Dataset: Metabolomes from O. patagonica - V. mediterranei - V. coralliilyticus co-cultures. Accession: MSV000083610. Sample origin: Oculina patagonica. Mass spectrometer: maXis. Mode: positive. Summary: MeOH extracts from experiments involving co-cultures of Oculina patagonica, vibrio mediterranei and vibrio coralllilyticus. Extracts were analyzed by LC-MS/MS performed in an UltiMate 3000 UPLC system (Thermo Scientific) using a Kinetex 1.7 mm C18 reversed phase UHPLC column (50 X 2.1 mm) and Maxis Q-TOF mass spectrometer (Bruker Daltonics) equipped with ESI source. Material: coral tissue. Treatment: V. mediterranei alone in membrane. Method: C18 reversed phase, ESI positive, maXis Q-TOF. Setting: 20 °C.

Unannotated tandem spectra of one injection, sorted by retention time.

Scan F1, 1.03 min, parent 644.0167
++++ (>60%): 127.021 567.642 594.849 602.048 622.051. +++ (25-60%): 435.027 454.934 575.939 601.967 622.000.

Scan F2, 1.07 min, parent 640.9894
++++ (>60%): 602.000. +++ (25-60%): 317.975 582.058 602.053 602.758 603.075 622.088. ++ (5-25%): 329.947 352.005 517.987 523.789 529.024 604.043 637.958.

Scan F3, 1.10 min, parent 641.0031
++++ (>60%): 602.015. +++ (25-60%): 376.895 390.012 477.981 558.028 603.009 619.955 637.964. ++ (5-25%): 258.179 397.854 516.796 540.000 582.022 601.940.

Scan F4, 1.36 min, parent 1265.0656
++++ (>60%): 644.018. ++ (5-25%): 173.014 380.783 513.089 518.320 559.736 622.015 630.751 645.003 818.869 858.596 1146.279 1187.599. + (<5%): 1097.435.

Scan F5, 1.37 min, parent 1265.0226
++++ (>60%): 644.007. ++ (5-25%): 140.071 193.051 479.924 484.794 562.778 565.395 598.478 643.901 644.997 866.557 1054.075 1074.704 1090.382.

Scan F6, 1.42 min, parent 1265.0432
++++ (>60%): 644.016. ++ (5-25%): 192.036 212.195 540.785 594.986 644.242 644.990 658.748 662.051 705.254 884.593 890.847 962.425 1109.513.

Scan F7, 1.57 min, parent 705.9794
++++ (>60%): 644.014. +++ (25-60%): 602.009 705.989. ++ (5-25%): 154.925 398.861 444.866 457.173 467.755 478.767 559.021 568.227 622.040 645.030 670.002.

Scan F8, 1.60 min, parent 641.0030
++++ (>60%): 602.013 602.060. +++ (25-60%): 300.922 358.836 442.801 455.789 486.166 504.782 518.007 526.793 533.205 562.017 603.021 641.004.

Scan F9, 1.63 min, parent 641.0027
++++ (>60%): 602.026. +++ (25-60%): 440.733 504.847 578.828. ++ (5-25%): 190.969 309.234 438.808 460.831 484.862 497.053 540.015 563.808 622.043 630.997.

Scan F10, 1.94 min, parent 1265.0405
++++ (>60%): 644.013. ++ (5-25%): 156.986 172.031 340.802 446.975 480.755 514.506 625.640 645.023 815.041 985.575 1112.689.

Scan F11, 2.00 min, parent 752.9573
++++ (>60%): 602.026. +++ (25-60%): 477.989 540.011 677.994 705.971. ++ (5-25%): 457.977 520.009 581.989 582.025 685.895 693.942 695.958 711.953 713.989.

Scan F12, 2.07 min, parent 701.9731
++++ (>60%): 644.022. ++ (5-25%): 176.974 206.934 211.034 317.928 408.785 452.242 477.992 533.338 596.732 635.662 644.853 645.017 685.984.

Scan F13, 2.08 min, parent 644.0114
++++ (>60%): 602.026. +++ (25-60%): 185.943 274.932 455.982 476.961 482.863 603.029 637.963 640.962. ++ (5-25%): 330.789 437.039 538.007 543.849 582.000.

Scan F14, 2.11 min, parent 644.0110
++++ (>60%): 644.011. +++ (25-60%): 602.017. ++ (5-25%): 254.828 275.036 283.045 443.913 477.986 498.015 499.112 522.002 582.013 582.996 603.024 639.967.

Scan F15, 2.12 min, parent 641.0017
++++ (>60%): 602.028. +++ (25-60%): 641.006. ++ (5-25%): 248.984 352.948 393.976 411.872 417.808 507.691 517.992 539.977 540.021 579.246 601.972 619.951.

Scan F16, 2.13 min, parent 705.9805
++++ (>60%): 644.012 705.984. ++ (5-25%): 143.998 404.841 456.006 511.939 514.746 530.717 549.895 582.021 602.034 603.044 621.947 622.047.

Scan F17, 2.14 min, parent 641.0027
++++ (>60%): 602.024 641.000. +++ (25-60%): 510.381 603.029. ++ (5-25%): 332.934 335.923 350.944 436.001 488.012 516.856 518.012 582.028 622.036.

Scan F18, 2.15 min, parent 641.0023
++++ (>60%): 602.025. ++ (5-25%): 177.209 331.838 360.882 530.942 539.996 581.191 582.015 582.989 602.100 603.021 603.065 604.027 641.001.

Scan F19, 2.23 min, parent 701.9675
++++ (>60%): 644.013. ++ (5-25%): 477.939 479.756 523.982 590.830 602.016 620.832 622.032 645.009. + (<5%): 395.004.

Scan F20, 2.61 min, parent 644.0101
++++ (>60%): 644.011. +++ (25-60%): 602.021 603.018. ++ (5-25%): 228.908 289.897 330.956 334.982 373.962 393.997 413.968 526.069 540.021 582.008 599.102.

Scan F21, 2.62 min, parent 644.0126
++++ (>60%): 242.969 276.984 309.048 501.992 539.983 601.970 602.026 602.997 641.989. +++ (25-60%): 188.911 398.765 454.878 462.812 622.028.

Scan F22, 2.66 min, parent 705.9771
++++ (>60%): 643.996. +++ (25-60%): 602.005 705.978. ++ (5-25%): 125.992 320.817 398.028 582.006 597.953 601.938 622.011 645.005 679.977 689.011 704.025.

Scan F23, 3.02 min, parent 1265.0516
++++ (>60%): 644.015. ++ (5-25%): 149.052 225.867 413.282 460.901 590.626 622.042 643.906 645.003 645.057 646.041 873.089 1030.469 1156.946.

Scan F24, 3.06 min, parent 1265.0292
++++ (>60%): 644.015. ++ (5-25%): 213.969 571.973 588.935 621.781 643.937 645.028 860.274 942.561 945.215 971.610 1134.777 1214.582 1234.785.

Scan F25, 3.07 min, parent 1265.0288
++++ (>60%): 644.012. ++ (5-25%): 217.038 504.156 522.850 544.020 549.680 588.738 603.652 603.756 625.758 706.022 865.189 899.950 1136.524.

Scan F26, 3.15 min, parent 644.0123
++++ (>60%): 602.026. ++ (5-25%): 264.995 347.975 392.923 439.093 518.042 522.022 582.017 595.973 617.950 637.978 639.008 639.947 639.977.

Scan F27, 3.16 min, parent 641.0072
++++ (>60%): 602.020. +++ (25-60%): 259.969 640.998. ++ (5-25%): 317.929 354.770 462.796 466.927 472.822 477.978 490.706 582.026 602.083 603.017 603.047.

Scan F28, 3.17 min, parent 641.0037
++++ (>60%): 602.031. ++ (5-25%): 332.872 455.952 458.988 488.879 496.784 539.990 601.967 602.093 603.010 603.050 604.020 630.997 641.006.

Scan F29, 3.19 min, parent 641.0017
++++ (>60%): 602.025. +++ (25-60%): 641.009. ++ (5-25%): 280.901 299.971 337.100 338.705 359.070 475.190 483.966 498.011 522.000 577.960 603.023 622.055.

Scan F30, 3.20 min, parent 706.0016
++++ (>60%): 644.013. ++ (5-25%): 221.046 426.826 430.942 456.908 534.965 555.936 578.826 587.680 602.040 609.080 643.940 645.036 646.018.

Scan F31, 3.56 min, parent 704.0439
++++ (>60%): 644.014. +++ (25-60%): 645.014. ++ (5-25%): 111.075 172.919 321.076 354.791 370.868 381.458 480.809 503.949 561.696 593.976 614.827 685.960.

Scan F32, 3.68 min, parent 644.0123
++++ (>60%): 602.023 644.008. ++ (5-25%): 235.036 349.965 452.815 501.992 517.985 540.020 569.350 582.030 602.092 603.035 618.021 639.967.

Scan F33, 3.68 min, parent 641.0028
++++ (>60%): 602.034. +++ (25-60%): 318.007 363.091 377.950 587.059 641.002. ++ (5-25%): 135.872 223.097 272.941 379.093 432.981 498.010 602.091 602.166.

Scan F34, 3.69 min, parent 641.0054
++++ (>60%): 602.027. +++ (25-60%): 518.036 603.027. ++ (5-25%): 204.150 388.906 452.120 458.941 472.709 542.007 576.074 583.021 587.882 606.527 626.216.

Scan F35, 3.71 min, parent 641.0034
++++ (>60%): 602.023. ++ (5-25%): 155.116 291.006 326.961 335.069 354.673 365.112 393.954 458.047 483.996 498.994 512.674 622.056 630.994.

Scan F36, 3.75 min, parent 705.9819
++++ (>60%): 644.010. ++ (5-25%): 220.934 372.759 396.017 405.049 418.750 418.867 482.141 599.978 602.027 611.094 622.034 645.055 705.973.

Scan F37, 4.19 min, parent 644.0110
++++ (>60%): 644.015. +++ (25-60%): 602.010. ++ (5-25%): 168.867 168.939 268.986 299.970 312.114 321.901 412.977 434.688 546.699 554.652 582.031 603.032.

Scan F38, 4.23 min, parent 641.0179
++++ (>60%): 602.020. +++ (25-60%): 165.018 236.860 335.999 427.851 428.996 457.298 478.002 602.602 603.029 622.043. ++ (5-25%): 274.926 352.894 395.904.

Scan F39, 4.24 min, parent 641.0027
++++ (>60%): 602.017. ++ (5-25%): 331.009 373.974 398.870 525.060 537.600 541.992 554.041 575.214 593.028 602.093 603.016 603.051 637.959.

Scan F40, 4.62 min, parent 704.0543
++++ (>60%): 644.005. ++ (5-25%): 155.972 170.855 196.897 303.957 497.532 514.999 556.976 602.026 620.933 640.974 642.819 645.031 657.972.

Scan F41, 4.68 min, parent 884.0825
++++ (>60%): 263.051. ++ (5-25%): 262.930 262.971 264.051 265.044 453.096 528.835 559.470 578.889 642.970 643.906 644.021 695.970 787.794.

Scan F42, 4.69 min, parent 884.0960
++++ (>60%): 263.051. +++ (25-60%): 644.007. ++ (5-25%): 157.944 264.059 264.086 265.057 315.033 438.142 441.119 524.440 531.416 536.237 541.050 713.928.

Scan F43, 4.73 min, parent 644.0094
++++ (>60%): 644.012. +++ (25-60%): 602.030. ++ (5-25%): 215.003 271.042 311.079 328.103 398.153 417.083 484.881 533.010 542.013 562.005 617.997 637.963.

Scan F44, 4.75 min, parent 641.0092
++++ (>60%): 602.024. +++ (25-60%): 161.984 320.999 346.805 437.765 540.024 593.036 603.018 603.049. ++ (5-25%): 170.855 315.014 408.981 518.016 596.323.

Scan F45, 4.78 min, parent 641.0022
++++ (>60%): 602.031. +++ (25-60%): 582.008 603.033. ++ (5-25%): 97.991 136.926 211.073 216.912 460.724 467.000 495.865 517.255 575.946 583.283 625.302.

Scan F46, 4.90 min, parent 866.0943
++++ (>60%): 245.077. ++ (5-25%): 245.120 246.081 297.067 323.939 644.018 745.569. + (<5%): 301.047 498.967 513.921 643.752 645.038 826.922 845.999.

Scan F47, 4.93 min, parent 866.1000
++++ (>60%): 245.071. ++ (5-25%): 188.915 209.137 240.086 245.037 245.119 246.070 363.364 439.710 643.998 659.297 693.812 715.229 750.858.

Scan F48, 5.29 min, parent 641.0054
++++ (>60%): 602.039. +++ (25-60%): 380.120 641.012. ++ (5-25%): 119.002 313.012 379.031 393.008 413.988 454.882 533.050 537.229 602.112 603.054 620.011.

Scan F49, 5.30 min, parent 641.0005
++++ (>60%): 602.011. +++ (25-60%): 120.084. ++ (5-25%): 209.112 255.125 291.950 352.030 392.005 458.781 490.049 502.106 535.200 538.009 538.991 571.940.

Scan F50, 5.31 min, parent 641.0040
++++ (>60%): 216.913 602.023. +++ (25-60%): 98.981 133.085 235.171 292.878 358.971 394.890 409.098 440.751 473.828 483.773 604.039 606.387.

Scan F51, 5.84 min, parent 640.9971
++++ (>60%): 199.037 290.899 336.943 354.979 554.912 602.026. +++ (25-60%): 306.935 414.944 416.443 481.006 549.999 559.190 601.037 623.254.

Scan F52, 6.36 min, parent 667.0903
++++ (>60%): 622.031. ++ (5-25%): 285.310 364.792 393.936 395.978 540.016 558.021 582.004 622.949 622.990 623.039 664.366. + (<5%): 457.064 589.057.

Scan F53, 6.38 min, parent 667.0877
++++ (>60%): 621.992. +++ (25-60%): 622.040. ++ (5-25%): 195.172 291.093 331.972 471.018 499.079 557.934 591.055 622.131 623.002 623.093 623.941 624.003.

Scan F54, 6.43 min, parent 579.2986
++++ (>60%): 301.151. +++ (25-60%): 302.158. ++ (5-25%): 245.082 302.102 302.127 303.159. + (<5%): 170.985 186.026 245.052 246.100 297.138 303.208 336.991 444.727.

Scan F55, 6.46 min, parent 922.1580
++++ (>60%): 301.137. ++ (5-25%): 245.065 302.141 302.168 303.172 324.739 335.194 461.749 464.932 644.004 695.974 715.032 846.144. + (<5%): 343.172.

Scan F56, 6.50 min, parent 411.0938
++++ (>60%): 225.058 229.040 270.995 278.999 301.060. +++ (25-60%): 138.997 207.063 208.043 224.049 227.036 253.146 293.841 331.223 366.418.

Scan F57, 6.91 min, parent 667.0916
++++ (>60%): 622.050. +++ (25-60%): 623.048. ++ (5-25%): 230.901 269.948 331.936 338.871 413.291 540.038 540.086 558.152 621.937 622.930 623.188 624.041.

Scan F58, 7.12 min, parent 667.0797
++++ (>60%): 622.047. +++ (25-60%): 540.008 622.107 623.009. ++ (5-25%): 171.020 324.885 338.794 347.208 410.171 476.023 621.850 621.927 623.042 624.085.

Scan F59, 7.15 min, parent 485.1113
++++ (>60%): 485.112. ++ (5-25%): 223.055 226.040. + (<5%): 120.976 172.066 207.042 209.031 225.048 227.061 228.047 283.032 285.012 287.028 303.047.

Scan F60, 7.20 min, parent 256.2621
++++ (>60%): 102.091 147.055 158.077 173.129 186.199 200.197 225.048 229.131. +++ (25-60%): 187.192 238.252. ++ (5-25%): 214.096.
